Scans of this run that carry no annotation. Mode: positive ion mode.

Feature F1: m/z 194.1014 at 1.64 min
80.9165 <10>, 107.0620 <12>, 113.9694 <7>, 130.9775 <22>,
135.0186 <66>, 136.0224 <12>, 144.9289 <9>, 146.9411 <9>,
149.9885 <4>, 150.9693 <7>, 151.9248 <9>, 152.9427 <8>,
154.9188 <8>, 158.9449 <6>, 168.9426 <5>, 169.9458 <12>,
176.9369 <7>, 178.0383 <8>, 182.9762 <5>, 194.0995 <100>

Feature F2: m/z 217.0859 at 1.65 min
125.9631 <12>, 127.9670 <11>, 135.9196 <8>, 147.9670 <8>,
151.9613 <10>, 154.0368 <8>, 157.9441 <14>, 158.9026 <18>,
158.9507 <14>, 163.0467 <13>, 173.0318 <11>, 175.9329 <8>,
181.9735 <9>, 187.9438 <4>, 189.0222 <8>, 194.9234 <11>,
204.9776 <10>, 211.9697 <8>, 217.0874 <100>

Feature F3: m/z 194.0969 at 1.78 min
80.9162 <11>, 90.9436 <5>, 100.9582 <5>, 124.9403 <5>,
125.9709 <4>, 133.0652 <5>, 135.0177 <33>, 135.0490 <5>,
152.9222 <8>, 154.9253 <4>, 155.0088 <3>, 170.9494 <4>,
174.0247 <6>, 176.9565 <9>, 176.9837 <4>, 194.0990 <100>

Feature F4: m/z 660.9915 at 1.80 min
215.0918 <31>, 226.9556 <28>, 311.2061 <30>, 320.3433 <37>,
339.1710 <28>, 384.8245 <21>, 391.1593 <15>, 416.7043 <19>,
426.8490 <18>, 432.8896 <30>, 442.7420 <17>, 451.8578 <28>,
458.8277 <35>, 490.3179 <25>, 490.9408 <37>, 500.8925 <18>,
512.0256 <33>, 531.8751 <28>, 540.0945 <15>, 555.7825 <19>,
556.9930 <22>, 624.9158 <25>, 628.8680 <20>, 637.7480 <21>,
641.0123 <29>, 660.9914 <100>

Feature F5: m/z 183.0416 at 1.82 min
84.9281 <5>, 96.9420 <4>, 97.9392 <36>, 98.9426 <7>,
107.0786 <3>, 113.9363 <26>, 115.0103 <4>, 115.9520 <7>,
131.9494 <11>, 131.9994 <3>, 140.9376 <10>, 141.8985 <6>,
141.9339 <100>, 142.0484 <4>, 142.9566 <7>, 143.9335 <7>,
155.0042 <5>, 158.9493 <10>, 159.9481 <48>, 164.9593 <5>,
165.0692 <8>, 166.9966 <6>, 175.0012 <4>, 183.0445 <9>

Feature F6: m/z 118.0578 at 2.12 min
76.8962 <10>, 82.4828 <5>, 118.0597 <100>

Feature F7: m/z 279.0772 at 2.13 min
95.0544 <5>, 108.0135 <5>, 122.0423 <8>, 124.0601 <7>,
140.9585 <6>, 143.9759 <9>, 144.0057 <5>, 146.9804 <6>,
152.9285 <5>, 154.0537 <5>, 155.9861 <6>, 166.9785 <9>,
185.1038 <7>, 186.0110 <15>, 189.8692 <7>, 192.8744 <6>,
195.0573 <6>, 201.0062 <7>, 204.0248 <15>, 204.9214 <5>,
213.9117 <9>, 214.0949 <5>, 222.8883 <7>, 231.9088 <8>,
233.9153 <5>, 255.9331 <7>, 256.8694 <5>, 263.2248 <6>,
272.9122 <5>, 273.7973 <6>, 275.9122 <7>, 279.0752 <100>

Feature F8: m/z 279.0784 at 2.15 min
92.0183 <4>, 100.9826 <1>, 106.9202 <1>, 108.0176 <8>,
120.9694 <1>, 123.0377 <1>, 124.0612 <30>, 125.0676 <2>,
155.9881 <21>, 156.8982 <2>, 156.9979 <2>, 159.8995 <1>,
161.0722 <1>, 164.0531 <1>, 165.0759 <1>, 174.8705 <1>,
180.0369 <1>, 186.0134 <18>, 186.0892 <1>, 187.0182 <2>,
188.8478 <1>, 196.1944 <1>, 204.0262 <13>, 205.0255 <1>,
206.9641 <1>, 213.0958 <4>, 213.9048 <1>, 214.0969 <1>,
215.1123 <1>, 218.9245 <1>, 232.0582 <1>, 236.0885 <1>,
257.8587 <1>, 260.8794 <2>, 263.9729 <1>, 279.0775 <100>

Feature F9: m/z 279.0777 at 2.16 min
92.0188 <5>, 107.0326 <1>, 108.0163 <5>, 122.0436 <1>,
123.0506 <1>, 124.0611 <18>, 125.0635 <1>, 129.9555 <1>,
155.9891 <18>, 156.9921 <2>, 186.0138 <18>, 187.0194 <1>,
188.0127 <1>, 204.0247 <16>, 205.0264 <2>, 206.0213 <1>,
213.0947 <5>, 279.0779 <100>

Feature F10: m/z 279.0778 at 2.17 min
92.0190 <5>, 108.0165 <6>, 122.0458 <1>, 124.0610 <24>,
125.0633 <1>, 155.9891 <16>, 156.9923 <2>, 186.0137 <16>,
187.0170 <1>, 204.0258 <17>, 205.0276 <2>, 206.0250 <1>,
213.0952 <4>, 214.0981 <1>, 279.0780 <100>

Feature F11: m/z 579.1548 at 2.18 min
145.0373 <1>, 156.0006 <2>, 181.0755 <1>, 201.1483 <2>,
207.9645 <1>, 207.9946 <1>, 235.9249 <1>, 253.1216 <1>,
279.0768 <2>, 301.0603 <100>, 302.0642 <21>, 303.0587 <13>,
303.1111 <1>, 303.1430 <2>, 304.0014 <1>, 304.0550 <1>,
306.7554 <2>, 319.0708 <2>, 337.0345 <1>, 363.3526 <2>,
364.3818 <1>, 371.0544 <1>, 373.0086 <1>, 380.8199 <2>,
391.0078 <1>, 403.0275 <1>, 438.0115 <1>, 457.9708 <2>,
491.0310 <2>, 497.7411 <2>, 501.0001 <2>, 509.3002 <2>,
523.0652 <1>, 530.3906 <3>, 535.7596 <1>, 536.8180 <1>

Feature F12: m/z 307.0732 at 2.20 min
109.0352 <11>, 122.0505 <10>, 124.0501 <6>, 134.0120 <9>,
148.0230 <5>, 166.9200 <7>, 171.0843 <9>, 183.9844 <13>,
186.0120 <25>, 201.1045 <6>, 202.8640 <7>, 203.7856 <6>,
204.0354 <12>, 212.0884 <11>, 232.9563 <6>, 241.0869 <15>,
254.9038 <12>, 257.8862 <10>, 264.0116 <12>, 264.9669 <10>,
268.7810 <6>, 282.8612 <5>, 285.1358 <4>, 285.9276 <9>,
288.8929 <8>, 296.9683 <6>, 305.0530 <8>, 305.1200 <8>,
307.0757 <100>

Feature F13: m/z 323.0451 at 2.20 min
97.0372 <9>, 105.0447 <6>, 123.0551 <12>, 124.0584 <6>,
183.0364 <7>, 186.0080 <7>, 188.8986 <12>, 197.0291 <8>,
204.9178 <8>, 206.8552 <6>, 222.9165 <10>, 239.0224 <10>,
240.9888 <5>, 251.9851 <10>, 252.0475 <7>, 263.0641 <8>,
276.9764 <12>, 301.8394 <7>, 316.8381 <7>, 323.0471 <100>

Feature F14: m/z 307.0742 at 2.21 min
92.0057 <8>, 93.0015 <4>, 122.0321 <10>, 123.0534 <6>,
124.0643 <12>, 125.0502 <7>, 148.0282 <21>, 155.0778 <7>,
183.9852 <12>, 186.0128 <24>, 188.0793 <4>, 204.0184 <4>,
213.0945 <7>, 221.9049 <7>, 241.0922 <21>, 248.8942 <6>,
251.0187 <9>, 263.8937 <6>, 286.1360 <8>, 305.1461 <7>,
307.0740 <100>

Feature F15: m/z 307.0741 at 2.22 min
107.0654 <7>, 122.0459 <8>, 124.0608 <34>, 136.0140 <6>,
137.0040 <7>, 157.8802 <7>, 175.0291 <7>, 183.9931 <12>,
186.0161 <7>, 196.8583 <9>, 204.0274 <21>, 209.9427 <6>,
214.0967 <6>, 260.0240 <10>, 263.8916 <8>, 291.1089 <8>,
307.0766 <100>

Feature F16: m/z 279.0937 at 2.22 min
81.0131 <1>, 92.0196 <26>, 93.0257 <3>, 108.0171 <24>,
109.0174 <3>, 122.0458 <7>, 123.0537 <3>, 124.0604 <100>,
125.0623 <12>, 155.9892 <68>, 156.9927 <5>, 157.9839 <2>,
186.0138 <63>, 187.0129 <2>, 188.0102 <3>, 196.0715 <2>,
204.0254 <69>, 205.0272 <8>, 206.0224 <3>, 213.0970 <14>,
214.0991 <2>

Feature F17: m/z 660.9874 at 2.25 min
203.0469 <58>, 210.9093 <44>, 214.9314 <38>, 295.1065 <55>,
337.7451 <44>, 357.0355 <38>, 363.0996 <40>, 378.1500 <26>,
378.7985 <29>, 378.8728 <26>, 398.9031 <35>, 402.9401 <40>,
413.9662 <55>, 440.8892 <42>, 441.2501 <27>, 448.8341 <61>,
452.0012 <43>, 461.2072 <43>, 469.9095 <29>, 472.0732 <39>,
512.9342 <31>, 530.9351 <53>, 532.7397 <43>, 547.4199 <30>,
574.1912 <55>, 576.7925 <42>, 583.3265 <38>, 596.4891 <32>,
615.8833 <36>, 619.1063 <60>, 622.0281 <100>, 628.7540 <31>,
641.0290 <49>, 641.5002 <31>, 658.9514 <53>, 660.9815 <44>

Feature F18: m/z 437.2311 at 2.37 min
80.9163 <7>, 108.0599 <8>, 115.9310 <10>, 130.0226 <7>,
169.0810 <11>, 176.9905 <10>, 213.0207 <6>, 248.8724 <8>,
254.9934 <6>, 255.3171 <9>, 266.3214 <9>, 283.9713 <10>,
304.8893 <12>, 309.9379 <4>, 314.8469 <9>, 319.0174 <6>,
322.8265 <9>, 324.9745 <11>, 325.9006 <7>, 344.3571 <8>,
345.0968 <6>, 355.3247 <10>, 357.2098 <5>, 359.1955 <6>,
361.0262 <8>, 363.0270 <7>, 369.1960 <6>, 372.8829 <8>,
374.0178 <8>, 374.9365 <7>, 376.8032 <9>, 394.8163 <5>,
395.9763 <8>, 396.9442 <14>, 419.1480 <10>, 437.2312 <100>

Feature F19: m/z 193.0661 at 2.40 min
84.9267 <32>, 94.0366 <40>, 99.9560 <40>, 107.0214 <75>,
121.9948 <53>, 126.9717 <27>, 129.0461 <46>, 130.9772 <99>,
131.9785 <60>, 133.9340 <43>, 134.9206 <35>, 135.0183 <25>,
136.9094 <22>, 140.9613 <39>, 148.9865 <34>, 150.9162 <23>,
151.9276 <37>, 152.9176 <36>, 153.9199 <37>, 154.9599 <44>,
157.0810 <26>, 164.9604 <23>, 165.0352 <30>, 167.9389 <30>,
168.9521 <32>, 168.9883 <42>, 169.9372 <43>, 176.9837 <36>,
178.9686 <29>, 182.9954 <32>, 189.9543 <33>, 190.9622 <24>,
193.0631 <100>

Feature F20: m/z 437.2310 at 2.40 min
80.9146 <8>, 148.8791 <8>, 210.9975 <7>, 216.9383 <10>,
218.8982 <11>, 223.0313 <10>, 235.1127 <12>, 252.8735 <13>,
259.0134 <7>, 272.8276 <11>, 284.8681 <10>, 298.8407 <8>,
318.0320 <8>, 318.9115 <9>, 320.9068 <9>, 323.2106 <6>,
333.1895 <6>, 341.2269 <7>, 351.1427 <9>, 367.9947 <7>,
370.9029 <14>, 372.9312 <8>, 373.8663 <10>, 375.0580 <10>,
377.8842 <13>, 388.8200 <12>, 392.0663 <8>, 392.7986 <5>,
397.8542 <5>, 404.8675 <13>, 409.3250 <15>, 437.2303 <100>

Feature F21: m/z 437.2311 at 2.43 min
100.9625 <7>, 125.9693 <8>, 126.9459 <13>, 140.9884 <11>,
148.9916 <8>, 181.0779 <11>, 224.8037 <9>, 233.0997 <5>,
246.8772 <9>, 279.9404 <10>, 283.8842 <13>, 294.9039 <7>,
298.9088 <8>, 300.9588 <10>, 307.0484 <8>, 309.9432 <10>,
349.7386 <8>, 350.8615 <7>, 351.3790 <10>, 359.9766 <5>,
381.8345 <8>, 402.7987 <7>, 410.2447 <8>, 416.8652 <8>,
437.2296 <100>

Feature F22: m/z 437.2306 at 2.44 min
144.9058 <8>, 158.9464 <11>, 162.8962 <9>, 163.9366 <8>,
221.0327 <12>, 324.8387 <7>, 325.8807 <13>, 343.9461 <12>,
344.0858 <9>, 355.8596 <9>, 362.8303 <8>, 368.8791 <11>,
374.8660 <6>, 384.8589 <13>, 393.9001 <9>, 394.8574 <10>,
419.0017 <9>, 435.1891 <7>, 437.2286 <100>

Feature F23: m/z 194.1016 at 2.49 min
84.9290 <14>, 102.9450 <24>, 111.9220 <19>, 122.0719 <28>,
123.0223 <23>, 129.9608 <18>, 135.0194 <100>, 135.0592 <18>,
138.0756 <12>, 150.9780 <20>, 151.0757 <11>, 158.9767 <21>,
161.9377 <10>, 162.9440 <10>, 164.9605 <15>

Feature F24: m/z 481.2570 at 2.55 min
84.9276 <5>, 115.0147 <7>, 154.0620 <10>, 198.9036 <5>,
208.9574 <6>, 222.8743 <10>, 279.8126 <7>, 281.8711 <7>,
317.1376 <4>, 342.8265 <5>, 347.3382 <6>, 354.9101 <5>,
358.8987 <4>, 368.9339 <7>, 369.9744 <5>, 378.9152 <8>,
389.4226 <5>, 405.7306 <4>, 414.8259 <6>, 414.9436 <6>,
418.5061 <6>, 420.8876 <5>, 421.1829 <4>, 424.1809 <8>,
424.8264 <5>, 426.3913 <6>, 437.0231 <5>, 437.8316 <5>,
440.8029 <10>, 440.8770 <8>, 441.8066 <6>, 442.0077 <5>,
445.8084 <7>, 450.3512 <7>, 454.8372 <6>, 481.2584 <100>

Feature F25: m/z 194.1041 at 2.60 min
84.9292 <32>, 99.9580 <31>, 107.0219 <30>, 118.9167 <30>,
123.0912 <39>, 133.0627 <34>, 135.0169 <100>, 136.9638 <24>,
146.9467 <32>, 152.0357 <29>, 159.9704 <39>, 172.9540 <21>,
174.9351 <31>, 179.9600 <30>, 182.9809 <35>, 183.0499 <23>,
184.9302 <20>

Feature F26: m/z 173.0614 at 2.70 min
84.9289 <39>, 87.9840 <15>, 103.9804 <9>, 121.0064 <10>,
125.9603 <19>, 129.0448 <13>, 131.9063 <36>, 131.9529 <8>,
131.9784 <100>, 133.9055 <9>, 149.9133 <7>, 149.9915 <41>,
155.9699 <9>, 173.0579 <21>

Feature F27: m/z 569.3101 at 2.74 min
148.0189 <7>, 209.9622 <9>, 241.9267 <6>, 242.9100 <7>,
246.9711 <7>, 268.9661 <8>, 282.0861 <6>, 293.0563 <9>,
295.1783 <5>, 307.1406 <6>, 319.0987 <8>, 340.8322 <7>,
343.0208 <6>, 353.1857 <7>, 360.8943 <7>, 376.8642 <6>,
387.8510 <7>, 398.7878 <6>, 399.8097 <8>, 406.8476 <7>,
419.4244 <10>, 444.2751 <6>, 452.9954 <6>, 456.8032 <8>,
462.8149 <9>, 474.9988 <7>, 483.9587 <6>, 486.9961 <6>,
496.8084 <4>, 497.2461 <6>, 502.8176 <6>, 505.7647 <4>,
505.8883 <6>, 510.8600 <7>, 566.4036 <5>, 569.3103 <100>

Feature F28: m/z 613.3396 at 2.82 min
90.9446 <9>, 208.8498 <7>, 248.9978 <7>, 315.0886 <9>,
324.8569 <7>, 343.1624 <9>, 356.8011 <14>, 364.8641 <7>,
388.9227 <8>, 392.4272 <10>, 396.3059 <10>, 408.8141 <8>,
430.8834 <7>, 442.8382 <8>, 446.8155 <11>, 459.7297 <7>,
462.8292 <10>, 466.8052 <11>, 478.8307 <11>, 480.2585 <9>,
501.8679 <9>, 510.8770 <8>, 514.2902 <10>, 517.7979 <8>,
518.8869 <11>, 518.9335 <7>, 522.7777 <8>, 524.3095 <10>,
533.8712 <10>, 538.2755 <11>, 547.8369 <9>, 548.0065 <16>,
557.3651 <7>, 580.9045 <8>, 610.3361 <8>, 613.3406 <100>

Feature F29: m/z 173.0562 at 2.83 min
84.9290 <16>, 87.9838 <7>, 90.8739 <13>, 100.0479 <5>,
103.9801 <5>, 109.9179 <9>, 112.9167 <6>, 115.9326 <4>,
118.9564 <5>, 120.9850 <8>, 125.9586 <6>, 130.9766 <5>,
131.9067 <6>, 131.9480 <7>, 131.9784 <100>, 132.9056 <5>,
132.9841 <7>, 136.9643 <6>, 148.9672 <7>, 149.9178 <7>,
149.9912 <72>, 152.9611 <10>, 156.9403 <6>, 161.0505 <7>,
173.0588 <45>

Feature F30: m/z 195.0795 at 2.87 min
84.9284 <48>, 107.0207 <17>, 108.9396 <12>, 123.0169 <16>,
124.0950 <16>, 130.9749 <16>, 132.9789 <27>, 133.0637 <16>,
135.0197 <86>, 135.0952 <26>, 136.0242 <55>, 136.9076 <17>,
151.9303 <14>, 152.9236 <15>, 154.9456 <10>, 167.8902 <23>,
170.9325 <23>, 171.9619 <17>, 175.0567 <21>, 186.9646 <12>,
195.0791 <100>

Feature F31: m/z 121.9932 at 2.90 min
80.9607 <36>, 87.9905 <57>, 93.0388 <33>, 96.9963 <58>,
103.9822 <100>, 106.9908 <54>, 113.9380 <65>

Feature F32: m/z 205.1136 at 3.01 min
84.9287 <12>, 112.9615 <11>, 120.0082 <14>, 120.9879 <11>,
124.9760 <10>, 129.9003 <10>, 130.8579 <8>, 130.9726 <9>,
136.9042 <11>, 144.9550 <14>, 145.9065 <12>, 158.9374 <7>,
158.9728 <18>, 159.9655 <14>, 161.9748 <13>, 163.0139 <6>,
163.0472 <9>, 163.0892 <9>, 176.9882 <9>, 178.1028 <30>,
180.9932 <10>, 184.0042 <15>, 191.0645 <10>, 203.0495 <8>,
205.1125 <100>

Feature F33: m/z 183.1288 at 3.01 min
82.9475 <11>, 86.9234 <9>, 97.9390 <49>, 97.9622 <8>,
99.0500 <8>, 101.9483 <11>, 106.0269 <11>, 113.9366 <25>,
114.9355 <10>, 115.9278 <8>, 119.9348 <8>, 122.9186 <10>,
122.9321 <8>, 123.0506 <7>, 126.9352 <9>, 134.9242 <13>,
137.0298 <9>, 137.9357 <7>, 139.0529 <10>, 139.9342 <8>,
140.9351 <6>, 141.9360 <100>, 141.9757 <6>, 142.8769 <6>,
142.9349 <7>, 156.1186 <14>, 156.9513 <6>, 158.9485 <11>,
159.9485 <29>, 160.9549 <6>, 160.9744 <12>, 172.0099 <11>,
176.9217 <10>, 176.9568 <7>, 176.9835 <8>, 178.9696 <9>

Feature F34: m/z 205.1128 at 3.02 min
84.9259 <12>, 92.9923 <12>, 101.9421 <6>, 110.0167 <12>,
114.8886 <6>, 125.9592 <7>, 130.9293 <8>, 132.9396 <11>,
138.9831 <6>, 140.8938 <8>, 141.9426 <9>, 158.0061 <8>,
163.0057 <14>, 164.0388 <10>, 178.0981 <23>, 178.9106 <6>,
179.1048 <6>, 183.0040 <9>, 184.9031 <5>, 186.9602 <8>,
194.0684 <10>, 194.9903 <6>, 196.1134 <12>, 205.1132 <100>

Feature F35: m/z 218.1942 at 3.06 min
94.9888 <10>, 97.0378 <11>, 106.0540 <11>, 124.9410 <8>,
129.0734 <12>, 130.9758 <18>, 142.9486 <13>, 150.8804 <5>,
158.8982 <6>, 166.9525 <8>, 172.9394 <8>, 173.0700 <10>,
176.9932 <11>, 180.8698 <6>, 185.0047 <10>, 191.1131 <8>,
196.0049 <10>, 198.9422 <14>, 201.1841 <7>, 205.9219 <7>,
212.8618 <9>, 213.9473 <10>, 218.1932 <100>

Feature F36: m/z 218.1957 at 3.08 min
82.9170 <8>, 83.8971 <8>, 101.9238 <24>, 112.9590 <10>,
121.0073 <14>, 130.9786 <22>, 131.9823 <6>, 134.8655 <8>,
148.9914 <10>, 154.9209 <6>, 155.0420 <7>, 157.0609 <6>,
173.9621 <13>, 176.9851 <10>, 181.9256 <9>, 182.0849 <8>,
189.1199 <8>, 191.0247 <9>, 209.9316 <8>, 218.1945 <100>

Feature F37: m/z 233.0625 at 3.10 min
84.9283 <10>, 112.9630 <5>, 134.0716 <9>, 140.8935 <6>,
140.9620 <7>, 143.1052 <5>, 148.9901 <11>, 150.8697 <5>,
163.8832 <7>, 176.9859 <11>, 188.9516 <9>, 193.0127 <9>,
204.8847 <5>, 206.9792 <9>, 209.9990 <5>, 211.9720 <8>,
226.9337 <8>, 228.9505 <7>, 233.0647 <100>

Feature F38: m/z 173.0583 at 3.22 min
83.0538 <8>, 84.9281 <26>, 87.9818 <5>, 90.9470 <8>,
92.8729 <4>, 98.9445 <6>, 100.9772 <7>, 103.9836 <11>,
114.0346 <3>, 121.9899 <11>, 131.9041 <22>, 131.9807 <100>,
132.8652 <5>, 149.9921 <38>, 155.0521 <4>, 173.0561 <23>

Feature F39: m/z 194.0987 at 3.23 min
82.9145 <5>, 84.9279 <6>, 99.9584 <9>, 116.9404 <3>,
117.9685 <9>, 124.0007 <4>, 125.9072 <2>, 126.0529 <4>,
126.9413 <3>, 130.9818 <4>, 134.9819 <3>, 135.0179 <13>,
139.0813 <3>, 140.0230 <5>, 144.9834 <4>, 150.9634 <4>,
151.9436 <4>, 152.9283 <9>, 153.1056 <2>, 164.9606 <4>,
167.0135 <3>, 177.1393 <3>, 194.0981 <100>

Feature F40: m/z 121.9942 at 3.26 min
80.9514 <24>, 81.9029 <23>, 93.0399 <28>, 97.9947 <38>,
103.9806 <77>, 105.0415 <85>, 106.0128 <31>, 106.9899 <22>,
108.9909 <46>, 109.9184 <35>, 113.9337 <100>

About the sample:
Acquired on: maXis
This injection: run type: blank
Title: 20200205 FecalKit LCMS Evaluation
Keywords: fecal, swabs
